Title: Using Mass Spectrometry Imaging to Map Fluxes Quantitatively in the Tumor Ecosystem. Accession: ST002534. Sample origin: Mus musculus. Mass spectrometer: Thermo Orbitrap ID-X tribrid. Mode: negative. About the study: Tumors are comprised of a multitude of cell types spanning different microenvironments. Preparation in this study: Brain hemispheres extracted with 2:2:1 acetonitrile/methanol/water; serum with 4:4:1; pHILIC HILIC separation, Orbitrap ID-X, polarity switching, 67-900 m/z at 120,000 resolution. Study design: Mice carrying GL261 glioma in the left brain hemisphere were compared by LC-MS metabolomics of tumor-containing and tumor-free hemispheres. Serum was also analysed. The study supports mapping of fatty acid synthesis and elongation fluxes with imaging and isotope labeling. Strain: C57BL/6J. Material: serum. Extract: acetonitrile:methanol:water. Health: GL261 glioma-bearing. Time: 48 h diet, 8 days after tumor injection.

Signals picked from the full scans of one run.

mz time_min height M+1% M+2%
566.359 1.03 3.3e5 - -
565.356 1.03 3.3e5 - -
567.362 1.03 3.0e5 - -
554.347 1.03 2.8e5 40 40
572.379 1.03 2.6e5 - -
347.223 1.03 2.1e5 22 -
409.236 1.03 2.0e5 35 -
557.356 1.03 1.7e5 38 28
253.145 1.06 8.1e5 - -
201.113 1.06 2.1e5 - -
146.908 1.06 1.9e5 - -
104.044 1.09 1.0e6 - -
101.025 1.09 7.8e5 - -
89.025 1.09 6.7e5 - -
123.902 1.09 4.9e5 - -
125.900 1.09 2.3e5 - -
103.040 1.16 5.6e6 - -
89.025 1.16 3.1e6 1 17
92.035 1.16 9.5e5 - -
90.028 1.16 8.6e5 2 2
201.058 1.16 4.2e5 12 10
135.972 1.20 7.7e5 - -
75.009 1.20 2.7e5 - -
89.025 1.23 3.0e6 1 17
75.009 1.37 5.8e5 - -
103.040 1.40 3.7e6 - -
94.981 1.40 1.5e6 - -
90.028 1.40 9.5e5 - -
105.047 1.40 4.9e5 - -
89.025 1.44 3.4e6 - -
89.025 1.51 4.7e6 - -
256.237 1.51 2.8e5 - -
227.202 1.51 1.5e5 6 -
89.025 1.54 5.9e6 - -
76.970 1.54 6.7e5 - -
91.022 1.57 2.9e5 - -
89.025 1.61 8.6e6 - -
135.972 1.61 1.8e6 1 2
584.358 1.64 4.4e5 37 -
586.365 1.64 1.8e5 - -
92.035 1.68 2.5e6 - -
90.028 1.68 2.3e6 - -
135.972 1.68 2.1e6 1 1
76.970 1.68 7.1e5 - -
587.369 1.68 3.0e5 40 -
94.981 1.71 1.4e6 - -
92.035 1.74 2.6e6 - -
90.028 1.74 2.5e6 - -
556.327 1.74 2.1e6 55 -
559.337 1.74 1.6e6 39 20
91.031 1.74 1.5e6 - -
558.334 1.74 9.1e5 - -
580.327 1.74 8.3e5 48 16
83.025 1.74 4.8e5 - -
112.986 1.74 4.4e5 - -
583.338 1.74 4.3e5 13 -
562.347 1.74 2.7e5 - -
563.351 1.74 2.4e5 - -
568.367 1.74 2.2e5 - -
570.374 1.74 2.1e5 - -
569.371 1.74 2.0e5 - -
565.357 1.74 1.9e5 - -
564.354 1.74 1.8e5 - -
567.364 1.74 1.8e5 - -
571.377 1.74 1.7e5 - -
566.361 1.74 1.6e5 - -
103.040 1.81 3.2e7 5 -
202.052 1.81 8.7e6 - -
87.009 1.81 6.9e6 - -
204.068 1.81 6.2e6 - -
212.003 1.81 5.2e6 - -
88.013 1.81 2.0e6 1 5
215.074 1.81 1.4e6 - -
89.016 1.81 1.3e6 7 -
117.056 1.81 3.3e5 - -
125.036 1.81 1.6e5 - -
142.051 1.81 1.6e5 - -
101.025 1.84 2.0e6 - -
378.243 1.84 2.2e5 19 -
261.045 1.87 2.8e5 4 -
89.025 1.91 6.9e6 - -
103.040 1.94 1.9e7 0 17
92.035 1.94 3.6e6 - -
166.019 1.94 6.0e5 2 2
89.025 1.98 1.5e7 - -
90.028 1.98 4.6e6 0 2
104.044 1.98 1.6e6 3 2
201.059 1.98 8.5e5 21 16
187.043 1.98 7.4e5 - -
190.053 1.98 2.6e5 - -
188.046 1.98 2.2e5 - -
103.041 2.04 1.6e7 0 22
89.025 2.04 1.5e7 - -
92.035 2.04 4.8e6 0 -
90.028 2.04 4.3e6 1 2
104.044 2.04 1.2e6 4 3
202.063 2.08 2.1e5 - -
89.025 2.11 4.4e7 0 6
103.041 2.11 2.2e7 0 16
103.042 2.18 2.4e5 - -
87.009 2.18 1.6e5 - -
89.025 2.21 6.9e7 0 20
92.035 2.21 2.4e7 0 -
90.028 2.21 2.1e7 0 2
187.043 2.21 3.2e6 1 24
190.053 2.21 1.8e6 6 3
188.046 2.21 1.6e6 - -
186.046 2.21 2.3e5 - -
186.047 2.21 2.2e5 - -
103.041 2.24 1.3e7 - -
181.052 2.28 1.8e6 2 -
76.970 2.28 4.9e5 - -
90.028 2.31 4.1e6 1 1
73.030 2.31 1.9e5 - -
119.036 2.34 3.1e5 - -
94.981 2.41 1.5e6 - -
119.036 2.41 2.8e5 - -
105.047 2.41 2.1e5 - -
116.036 2.52 4.2e5 2 5
94.981 2.55 1.6e6 - -
76.970 2.55 5.6e5 - -
154.948 2.55 2.2e5 - -
172.959 2.55 2.1e5 2 -
91.023 2.55 1.6e5 - -
116.036 2.59 4.3e5 2 4
92.035 2.63 5.4e5 - -
124.992 2.66 4.1e5 - -
155.011 2.66 1.9e5 7 8
76.970 2.77 6.0e5 - -
124.992 2.80 9.9e5 1 1
135.972 2.80 8.1e5 - -
128.036 2.80 4.7e5 - -
283.266 2.80 4.3e5 - -
90.028 2.80 3.6e5 - -
94.981 2.84 1.7e6 - -
91.031 2.84 2.2e5 - -
112.052 2.84 1.5e5 1 -
94.981 2.91 1.7e6 - -
89.025 2.91 1.3e6 - -
103.041 2.91 9.0e5 - -
76.971 2.91 5.8e5 - -
92.035 2.95 3.9e5 - -
76.970 2.98 6.1e5 - -
94.980 3.02 1.7e6 - -
135.971 3.02 8.4e5 - -
92.035 3.02 4.3e5 1 -
112.986 3.02 1.8e5 - -
91.022 3.02 1.7e5 - -
256.237 3.05 2.2e5 5 -
94.981 3.09 1.7e6 - -
89.025 3.09 1.3e6 - -
103.041 3.09 8.9e5 2 -
135.972 3.09 8.4e5 - -
90.028 3.09 2.8e5 - -
80.917 3.12 1.6e6 - -
78.919 3.12 1.4e6 - -
76.970 3.12 5.7e5 - -
78.919 3.16 2.1e6 - -
243.064 3.16 3.1e5 2 3
142.918 3.19 5.9e5 - -
322.990 3.19 5.1e5 6 101
80.917 3.23 3.8e6 - -
78.919 3.23 3.1e6 - -
135.972 3.23 7.9e5 - -
142.918 3.27 7.5e5 - -
140.920 3.27 6.7e5 - -
80.917 3.30 3.7e6 - -
103.040 3.30 5.2e5 - -
140.920 3.34 6.3e5 - -
80.917 3.41 2.5e6 - -
94.981 3.41 1.2e6 - -
135.972 3.41 7.5e5 - -
103.040 3.41 5.0e5 - -
199.092 3.44 9.7e5 0 -
164.071 3.44 1.7e5 - -
78.919 3.48 1.5e6 - -
89.025 3.48 6.9e5 - -
103.041 3.48 4.9e5 - -
76.970 3.48 4.0e5 - -
259.114 3.48 2.1e5 - -
90.028 3.48 1.6e5 - -
172.958 3.48 1.5e5 2 -
199.093 3.51 1.1e6 0 -
252.885 3.51 3.1e5 2 106
154.948 3.51 1.6e5 - -
78.919 3.55 1.7e6 - -
94.981 3.55 1.4e6 - -
89.025 3.55 7.9e5 - -
76.970 3.55 5.4e5 - -
80.917 3.58 1.8e6 - -
135.972 3.58 7.1e5 - -
103.041 3.58 5.5e5 - -
164.072 3.65 2.6e6 9 -
135.972 3.65 6.3e5 - -
78.919 3.76 8.6e5 - -
94.981 3.80 1.4e6 - -
80.917 3.80 7.8e5 - -
208.935 3.80 3.3e5 - -
76.970 3.83 4.8e5 - -
94.981 3.87 1.3e6 - -
